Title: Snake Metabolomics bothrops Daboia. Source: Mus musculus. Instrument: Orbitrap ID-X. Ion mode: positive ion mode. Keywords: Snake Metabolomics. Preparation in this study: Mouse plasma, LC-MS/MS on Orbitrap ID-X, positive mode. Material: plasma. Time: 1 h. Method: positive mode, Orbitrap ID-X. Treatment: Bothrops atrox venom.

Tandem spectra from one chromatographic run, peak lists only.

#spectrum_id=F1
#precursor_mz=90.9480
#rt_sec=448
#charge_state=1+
m/z           intensità [%]
55.9347       13
57.9351       7
60.0482       6
63.9470       6
72.9374       98
90.9480       100
$$$$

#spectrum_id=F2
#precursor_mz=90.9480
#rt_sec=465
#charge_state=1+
m/z           intensità [%]
54.9516       6
55.9347       13
57.9351       7
72.9374       100
77.9411       6
90.9479       81
$$$$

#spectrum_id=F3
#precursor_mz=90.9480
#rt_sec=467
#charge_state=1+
m/z           intensità [%]
51.0533       5
52.0010       5
55.9346       13
57.9349       8
58.9428       9
72.9373       100
73.0936       7
84.0502       6
90.9479       88
$$$$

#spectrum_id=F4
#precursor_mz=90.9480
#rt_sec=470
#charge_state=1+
m/z           intensità [%]
55.9346       19
69.9941       6
72.9374       100
80.8810       6
90.9479       81
$$$$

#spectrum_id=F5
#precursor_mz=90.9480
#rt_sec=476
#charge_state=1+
m/z           intensità [%]
55.9346       18
57.9351       9
58.0831       5
63.0234       5
72.9374       100
90.9479       70
$$$$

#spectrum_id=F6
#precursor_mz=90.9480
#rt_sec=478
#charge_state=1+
m/z           intensità [%]
55.9346       19
57.9350       10
58.9428       8
59.0513       6
69.0416       5
72.9373       100
85.0325       6
90.9479       68
$$$$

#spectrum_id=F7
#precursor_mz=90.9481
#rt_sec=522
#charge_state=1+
m/z           intensità [%]
55.0463       5
55.9346       21
72.9374       100
85.0419       6
90.9480       74
$$$$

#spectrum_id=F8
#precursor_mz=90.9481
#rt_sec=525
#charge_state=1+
m/z           intensità [%]
55.9347       13
72.9374       100
90.9480       80
$$$$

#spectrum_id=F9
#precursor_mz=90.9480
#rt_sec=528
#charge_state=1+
m/z           intensità [%]
55.9346       15
59.9307       5
72.9374       100
90.9480       72
$$$$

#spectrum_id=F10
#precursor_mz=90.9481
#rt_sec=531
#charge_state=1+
m/z           intensità [%]
55.9346       19
57.9350       8
58.9429       5
72.9374       100
90.9479       88
$$$$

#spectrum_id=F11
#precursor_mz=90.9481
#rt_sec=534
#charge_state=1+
m/z           intensità [%]
55.9346       14
57.9349       7
58.9099       4
58.9429       8
72.9374       100
90.9479       69
$$$$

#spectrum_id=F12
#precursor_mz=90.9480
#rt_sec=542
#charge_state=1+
m/z           intensità [%]
55.9347       12
57.9351       6
72.9374       100
75.9456       5
82.9020       5
90.9480       72
$$$$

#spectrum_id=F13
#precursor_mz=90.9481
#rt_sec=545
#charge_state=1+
m/z           intensità [%]
55.9347       11
72.9374       100
90.9480       70
$$$$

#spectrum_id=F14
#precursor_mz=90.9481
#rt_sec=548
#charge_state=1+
m/z           intensità [%]
55.9347       17
65.0149       6
72.9374       100
90.9479       79
$$$$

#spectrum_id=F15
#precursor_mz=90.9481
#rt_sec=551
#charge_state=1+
m/z           intensità [%]
55.9346       16
72.9374       100
74.9183       5
90.9479       71
$$$$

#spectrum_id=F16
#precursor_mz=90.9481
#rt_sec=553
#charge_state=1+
m/z           intensità [%]
55.0466       7
55.9346       10
57.9350       11
58.9429       9
72.9373       100
90.9479       79
$$$$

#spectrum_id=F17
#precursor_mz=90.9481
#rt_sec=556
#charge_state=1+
m/z           intensità [%]
55.9346       14
57.9351       13
58.9429       6
72.9374       100
90.9480       90
$$$$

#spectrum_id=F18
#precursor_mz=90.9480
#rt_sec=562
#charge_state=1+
m/z           intensità [%]
55.9346       13
55.9622       6
57.9350       7
58.9430       7
61.9661       6
72.9374       100
90.9479       82
$$$$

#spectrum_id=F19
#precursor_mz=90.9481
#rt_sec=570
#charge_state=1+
m/z           intensità [%]
55.9345       16
57.9349       13
58.9429       7
59.9305       7
72.9373       100
90.9479       75
$$$$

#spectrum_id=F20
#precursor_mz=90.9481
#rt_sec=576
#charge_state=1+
m/z           intensità [%]
50.9812       5
55.9346       15
57.9350       11
57.9605       5
72.9374       100
78.9021       5
90.9480       65
$$$$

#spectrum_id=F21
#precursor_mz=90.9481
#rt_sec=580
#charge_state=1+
m/z           intensità [%]
55.9346       23
57.9351       11
58.9429       6
72.9374       100
84.0531       6
90.9480       70
$$$$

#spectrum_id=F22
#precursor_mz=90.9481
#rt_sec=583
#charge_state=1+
m/z           intensità [%]
55.9347       8
57.9351       6
60.9383       5
72.9374       100
90.9480       79
90.9512       10
$$$$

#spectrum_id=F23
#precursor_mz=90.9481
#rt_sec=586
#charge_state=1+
m/z           intensità [%]
52.0794       5
55.9346       11
57.9351       9
65.9496       6
72.9374       100
90.9479       81
$$$$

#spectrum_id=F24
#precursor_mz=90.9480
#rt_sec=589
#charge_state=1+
m/z           intensità [%]
55.9346       18
57.9349       9
72.9374       100
90.9479       73
$$$$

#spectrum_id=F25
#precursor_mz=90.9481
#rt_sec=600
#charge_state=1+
m/z           intensità [%]
55.9346       13
58.9429       8
72.9374       100
90.9479       69
$$$$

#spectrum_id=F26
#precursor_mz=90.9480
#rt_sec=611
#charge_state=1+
m/z           intensità [%]
55.9346       22
57.9351       9
59.9303       6
72.9374       100
90.9479       79
$$$$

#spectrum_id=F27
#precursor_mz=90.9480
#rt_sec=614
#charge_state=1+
m/z           intensità [%]
55.9347       12
57.9350       9
72.9373       100
90.9480       78
$$$$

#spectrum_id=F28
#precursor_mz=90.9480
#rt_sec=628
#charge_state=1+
m/z           intensità [%]
55.9346       16
57.9350       5
58.9428       7
60.0250       5
64.0336       5
72.9374       100
90.9479       72
$$$$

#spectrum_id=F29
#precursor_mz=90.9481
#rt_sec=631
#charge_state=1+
m/z           intensità [%]
55.9345       13
57.9350       9
66.9773       5
72.9374       100
90.9479       76
$$$$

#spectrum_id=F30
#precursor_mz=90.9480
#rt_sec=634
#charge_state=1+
m/z           intensità [%]
55.9347       9
57.9350       12
61.0508       6
72.9374       100
90.9479       74
$$$$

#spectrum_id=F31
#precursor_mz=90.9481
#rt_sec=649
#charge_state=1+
m/z           intensità [%]
55.0006       7
55.9346       16
57.9350       9
58.9428       6
59.9305       7
72.9373       100
90.9479       83
$$$$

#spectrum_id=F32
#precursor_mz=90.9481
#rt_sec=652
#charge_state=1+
m/z           intensità [%]
55.9346       16
64.8943       6
72.9374       100
90.9480       73
$$$$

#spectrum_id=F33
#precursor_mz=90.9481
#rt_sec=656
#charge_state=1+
m/z           intensità [%]
53.9347       6
55.9346       16
57.9350       6
58.9428       6
72.9374       100
90.9480       80
$$$$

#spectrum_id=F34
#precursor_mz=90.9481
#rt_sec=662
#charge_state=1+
m/z           intensità [%]
55.9346       19
58.9429       7
72.9374       100
75.0203       7
75.9312       6
90.9480       89
$$$$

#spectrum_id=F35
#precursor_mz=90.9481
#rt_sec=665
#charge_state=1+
m/z           intensità [%]
55.9346       8
57.9350       11
72.9374       100
76.0332       6
90.9480       75
$$$$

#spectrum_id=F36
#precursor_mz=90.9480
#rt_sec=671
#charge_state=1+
m/z           intensità [%]
55.9346       12
57.9351       8
58.9429       7
59.0691       6
59.0801       6
72.9373       100
90.9479       75
$$$$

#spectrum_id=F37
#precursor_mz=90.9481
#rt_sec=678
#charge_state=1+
m/z           intensità [%]
55.9346       17
58.9429       8
72.9374       100
84.8743       6
90.9480       58
$$$$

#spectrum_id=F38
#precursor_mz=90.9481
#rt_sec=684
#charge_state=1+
m/z           intensità [%]
53.9899       5
55.9346       14
57.9350       7
58.9429       7
59.9303       6
69.9961       5
72.9374       100
81.9357       5
90.9480       60
$$$$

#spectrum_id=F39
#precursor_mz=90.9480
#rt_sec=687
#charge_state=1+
m/z           intensità [%]
55.9346       15
57.9350       7
58.9429       9
63.0129       6
72.9374       100
82.9229       5
90.9479       65
$$$$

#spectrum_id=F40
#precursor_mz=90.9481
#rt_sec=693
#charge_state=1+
m/z           intensità [%]
55.9347       11
57.9351       8
58.9429       8
66.0498       5
72.9374       100
84.9518       6
90.9480       74
$$$$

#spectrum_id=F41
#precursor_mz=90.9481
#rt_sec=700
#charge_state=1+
m/z           intensità [%]
51.9397       5
55.9346       17
57.9351       13
72.9374       100
90.9480       90
$$$$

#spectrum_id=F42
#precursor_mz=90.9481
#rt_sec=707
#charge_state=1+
m/z           intensità [%]
52.0675       6
55.9346       18
56.0618       5
57.9350       8
58.9348       6
58.9431       6
69.0595       5
72.9374       100
90.9480       58
$$$$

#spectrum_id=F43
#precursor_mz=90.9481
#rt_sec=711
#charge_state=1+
m/z           intensità [%]
55.9347       14
57.9350       10
59.9307       6
72.9374       100
90.9480       60
$$$$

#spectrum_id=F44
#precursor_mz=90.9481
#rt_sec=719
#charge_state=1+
m/z           intensità [%]
50.9885       6
55.9346       14
58.9429       7
72.9374       100
90.9480       67
$$$$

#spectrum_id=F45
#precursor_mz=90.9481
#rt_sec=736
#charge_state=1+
m/z           intensità [%]
55.9347       12
57.9350       10
58.9408       7
72.9374       100
90.9480       72
$$$$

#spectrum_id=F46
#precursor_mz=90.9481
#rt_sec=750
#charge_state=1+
m/z           intensità [%]
55.0229       6
55.9346       15
57.9350       11
58.9429       13
59.9305       6
72.9374       100
90.9480       74
$$$$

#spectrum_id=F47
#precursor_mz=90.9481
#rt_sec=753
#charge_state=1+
m/z           intensità [%]
55.9347       12
57.9351       8
62.9645       6
72.9374       100
90.9480       68
$$$$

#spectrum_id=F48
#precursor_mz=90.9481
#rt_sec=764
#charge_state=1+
m/z           intensità [%]
55.9347       11
58.9429       6
60.9452       6
72.9373       100
90.9479       65
$$$$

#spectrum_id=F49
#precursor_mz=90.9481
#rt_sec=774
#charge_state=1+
m/z           intensità [%]
55.9346       8
57.9351       10
72.9374       100
78.0024       7
90.9480       76
$$$$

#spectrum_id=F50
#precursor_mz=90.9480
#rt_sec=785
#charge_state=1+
m/z           intensità [%]
55.9346       20
57.9351       9
58.9428       8
72.9374       100
87.0185       6
90.9480       69
$$$$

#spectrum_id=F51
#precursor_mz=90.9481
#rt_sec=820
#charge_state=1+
m/z           intensità [%]
55.9346       17
57.9351       9
72.9374       100
90.9480       77
$$$$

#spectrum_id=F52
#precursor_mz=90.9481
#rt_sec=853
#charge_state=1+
m/z           intensità [%]
50.9062       5
55.9346       14
57.9349       11
58.9428       8
72.9374       100
87.9841       5
90.9479       71
$$$$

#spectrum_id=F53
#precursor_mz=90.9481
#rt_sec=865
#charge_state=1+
m/z           intensità [%]
55.9346       18
57.9352       14
72.9374       100
75.9455       7
90.9480       70
$$$$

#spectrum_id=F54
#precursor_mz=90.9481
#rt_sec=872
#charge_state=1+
m/z           intensità [%]
55.9347       9
57.9350       16
58.9428       6
72.9374       100
90.9480       78
$$$$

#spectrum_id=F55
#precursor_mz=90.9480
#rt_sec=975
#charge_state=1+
m/z           intensità [%]
55.9346       8
57.9351       13
58.9429       9
59.9306       8
62.0189       6
72.9374       100
76.0519       6
86.0332       6
90.9480       78
$$$$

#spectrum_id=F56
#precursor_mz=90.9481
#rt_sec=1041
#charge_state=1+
m/z           intensità [%]
55.9347       9
56.9696       5
57.9350       17
58.9430       8
62.8953       5
72.9374       100
79.0555       6
90.9480       73
$$$$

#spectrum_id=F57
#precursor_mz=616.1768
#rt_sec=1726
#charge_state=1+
m/z           intensità [%]
497.1434      3
498.1506      40
557.1640      64
558.1670      2
616.1772      100
$$$$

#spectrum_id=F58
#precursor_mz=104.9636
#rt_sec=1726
m/z           intensità [%]
51.0416       6
59.0686       100
72.9373       50
90.9479       25
$$$$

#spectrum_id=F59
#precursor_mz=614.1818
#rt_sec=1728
m/z           intensità [%]
495.1479      2
496.1556      33
555.1688      59
556.1719      2
572.1513      2
614.1819      100
$$$$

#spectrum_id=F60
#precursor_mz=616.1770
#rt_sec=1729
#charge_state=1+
m/z           intensità [%]
497.1427      2
498.1502      35
557.1638      65
558.1669      2
616.1769      100
$$$$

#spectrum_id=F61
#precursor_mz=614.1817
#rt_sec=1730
m/z           intensità [%]
495.1476      3
496.1555      35
555.1686      61
556.1722      2
572.1518      3
614.1816      100
$$$$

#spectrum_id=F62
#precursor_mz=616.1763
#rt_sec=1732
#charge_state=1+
m/z           intensità [%]
497.1425      2
498.1500      33
557.1635      63
558.1669      2
616.1768      100
$$$$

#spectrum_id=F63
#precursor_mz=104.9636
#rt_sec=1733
m/z           intensità [%]
59.0685       100
72.9374       40
76.9215       5
77.0791       11
90.9480       25
91.0565       11
104.9635      10
$$$$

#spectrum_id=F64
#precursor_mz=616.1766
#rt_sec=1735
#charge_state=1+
m/z           intensità [%]
497.1429      2
498.1502      34
557.1638      61
558.1669      2
616.1769      100
$$$$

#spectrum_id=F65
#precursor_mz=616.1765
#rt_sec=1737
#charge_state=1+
m/z           intensità [%]
497.1425      2
498.1500      36
557.1635      61
616.1768      100
$$$$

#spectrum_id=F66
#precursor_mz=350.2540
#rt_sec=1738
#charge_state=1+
m/z           intensità [%]
77.0419       5
87.0627       17
105.0732      70
107.0525      14
109.0318      11
115.0940      6
119.0890      5
133.1046      77
135.0839      15
143.0891      23
171.1203      100
218.1576      11
350.2546      14
$$$$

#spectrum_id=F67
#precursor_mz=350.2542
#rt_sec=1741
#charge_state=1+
m/z           intensità [%]
77.0420       8
87.0627       12
105.0732      67
107.0525      12
109.0319      9
115.0940      9
133.1047      75
135.0839      12
143.0888      17
147.1202      4
171.1204      100
218.1577      9
350.2552      10
$$$$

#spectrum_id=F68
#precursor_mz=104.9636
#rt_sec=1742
m/z           intensità [%]
55.9345       5
56.0025       6
59.0386       6
59.0685       100
66.9504       6
72.9373       33
77.0791       6
86.0625       6
90.9479       26
91.0565       13
95.9645       6
102.9481      7
104.9636      16
$$$$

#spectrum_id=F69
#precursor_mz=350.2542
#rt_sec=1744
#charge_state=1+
m/z           intensità [%]
77.0419       9
87.0627       13
105.0733      78
107.0525      13
109.0318      9
115.0940      10
119.0890      4
133.1046      87
135.0839      18
143.0889      20
147.1202      4
171.1204      100
218.1578      11
350.2549      13
$$$$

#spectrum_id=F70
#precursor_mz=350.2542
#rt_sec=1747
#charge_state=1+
m/z           intensità [%]
77.0420       8
87.0627       12
105.0733      69
107.0525      12
109.0318      8
115.0940      8
119.0889      3
133.1046      76
135.0839      15
143.0889      19
147.1201      3
171.1203      100
218.1577      8
350.2550      9
$$$$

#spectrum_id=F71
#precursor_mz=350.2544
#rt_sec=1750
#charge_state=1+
m/z           intensità [%]
77.0419       7
105.0733      64
107.0525      15
109.0318      7
119.0889      18
123.0473      6
133.1046      68
135.0839      19
143.0890      17
147.1202      20
171.1204      100
218.1577      9
269.1906      5
350.2551      9
$$$$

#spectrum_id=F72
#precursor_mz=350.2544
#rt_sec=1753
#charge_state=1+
m/z           intensità [%]
77.0420       6
93.0369       4
105.0733      59
107.0525      15
109.0318      9
119.0889      21
123.0474      5
133.1046      67
135.0839      20
143.0889      20
147.1202      22
171.1203      100
218.1577      9
350.2548      11
$$$$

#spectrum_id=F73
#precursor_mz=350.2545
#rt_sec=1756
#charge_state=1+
m/z           intensità [%]
77.0419       8
87.0627       12
105.0733      79
107.0525      14
109.0318      11
115.0940      8
119.0889      5
133.1047      84
135.0839      17
143.0890      17
147.1202      5
171.1204      100
218.1579      9
350.2549      11
$$$$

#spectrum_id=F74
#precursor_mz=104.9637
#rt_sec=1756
m/z           intensità [%]
52.8948       3
56.9425       5
57.9007       4
59.0685       100
72.9373       29
77.0792       4
90.9480       31
91.0563       11
104.9635      5
$$$$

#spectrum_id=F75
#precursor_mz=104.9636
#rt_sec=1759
m/z           intensità [%]
54.9410       4
56.9425       6
59.0685       100
72.9374       28
77.0791       5
90.9479       18
91.0564       11
104.9635      5
$$$$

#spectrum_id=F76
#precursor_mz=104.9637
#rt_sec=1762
m/z           intensità [%]
55.9347       5
59.0685       100
72.9374       24
75.0091       4
77.0791       6
86.9530       5
90.9479       24
91.0564       12
95.0496       5
102.9480      5
104.9636      18
$$$$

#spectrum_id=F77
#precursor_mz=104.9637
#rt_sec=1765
m/z           intensità [%]
55.9346       4
56.9425       4
59.0685       100
72.9374       16
77.0793       6
86.9532       3
90.9480       16
91.0564       12
95.0495       4
102.9479      4
104.9637      12
$$$$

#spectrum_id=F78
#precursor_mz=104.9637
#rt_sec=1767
m/z           intensità [%]
55.9346       4
59.0685       100
59.9507       3
72.9374       16
75.0788       3
77.0791       8
90.9480       18
91.0563       13
95.0493       5
104.9636      10
$$$$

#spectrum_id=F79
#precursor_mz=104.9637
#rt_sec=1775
m/z           intensità [%]
51.0231       4
59.0685       100
72.9373       10
77.0792       4
90.9480       10
91.0563       11
95.0494       16
95.0527       4
104.9637      6
$$$$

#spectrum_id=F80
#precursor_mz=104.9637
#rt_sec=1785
m/z           intensità [%]
59.0685       100
72.9374       9
77.0791       6
90.9481       10
91.0564       11
95.0494       5
$$$$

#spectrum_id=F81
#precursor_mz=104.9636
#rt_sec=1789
m/z           intensità [%]
56.9424       4
59.0685       100
72.9374       15
77.0792       3
90.9479       10
91.0564       9
95.0494       5
$$$$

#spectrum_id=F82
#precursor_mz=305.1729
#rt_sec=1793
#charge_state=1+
m/z           intensità [%]
58.0654       10
69.0700       8
123.0376      6
156.8541      6
168.8894      7
213.2397      6
285.0760      6
302.9555      6
305.1733      100
$$$$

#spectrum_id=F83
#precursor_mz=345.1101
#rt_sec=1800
m/z           intensità [%]
60.0809       4
81.0701       5
84.8990       3
95.0855       4
135.0807      10
144.0468      3
211.0642      3
271.8282      3
330.1719      5
335.8586      3
345.1100      100
$$$$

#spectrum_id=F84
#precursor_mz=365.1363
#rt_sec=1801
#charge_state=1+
m/z           intensità [%]
64.0955       3
90.9772       3
95.0858       6
102.9863      3
243.0997      4
274.1922      6
302.1866      4
305.2444      3
320.1962      6
333.2029      3
365.1363      100
$$$$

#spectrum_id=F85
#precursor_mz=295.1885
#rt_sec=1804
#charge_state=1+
m/z           intensità [%]
57.0701       6
67.0545       6
69.0701       11
81.0701       10
91.0546       8
93.0702       9
95.0858       13
105.0702      9
109.1016      6
119.0859      7
133.1015      11
137.0965      5
277.2171      8
295.1887      100
$$$$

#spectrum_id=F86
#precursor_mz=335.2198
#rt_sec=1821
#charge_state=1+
m/z           intensità [%]
183.0017      5
335.2198      100
$$$$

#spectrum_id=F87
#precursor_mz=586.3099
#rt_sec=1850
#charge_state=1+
m/z           intensità [%]
85.1013       5
86.0966       20
95.0857       5
104.1071      4
146.9818      60
313.2740      36
459.2485      42
518.3218      100
$$$$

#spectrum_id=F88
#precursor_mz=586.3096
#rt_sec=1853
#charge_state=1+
m/z           intensità [%]
85.1014       4
86.0966       18
95.0857       4
104.1071      5
146.9818      57
313.2740      35
459.2485      43
518.3220      100
519.3247      3
$$$$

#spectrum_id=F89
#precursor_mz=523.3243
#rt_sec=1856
m/z           intensità [%]
86.0968       14
125.0001      10
184.0736      100
185.0770      20
523.3242      65
$$$$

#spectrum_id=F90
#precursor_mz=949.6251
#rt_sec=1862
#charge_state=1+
m/z           intensità [%]
104.1073      38
125.0001      5
184.0735      72
478.3295      10
496.3401      100
497.3435      3
$$$$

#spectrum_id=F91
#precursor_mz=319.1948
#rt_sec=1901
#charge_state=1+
m/z           intensità [%]
70.9807       25
97.9678       14
110.9756      8
115.9782      8
128.9861      15
143.0019      6
146.9966      15
161.0124      9
169.0540      7
179.0234      6
189.0436      8
203.0595      7
257.1060      7
319.1950      100
$$$$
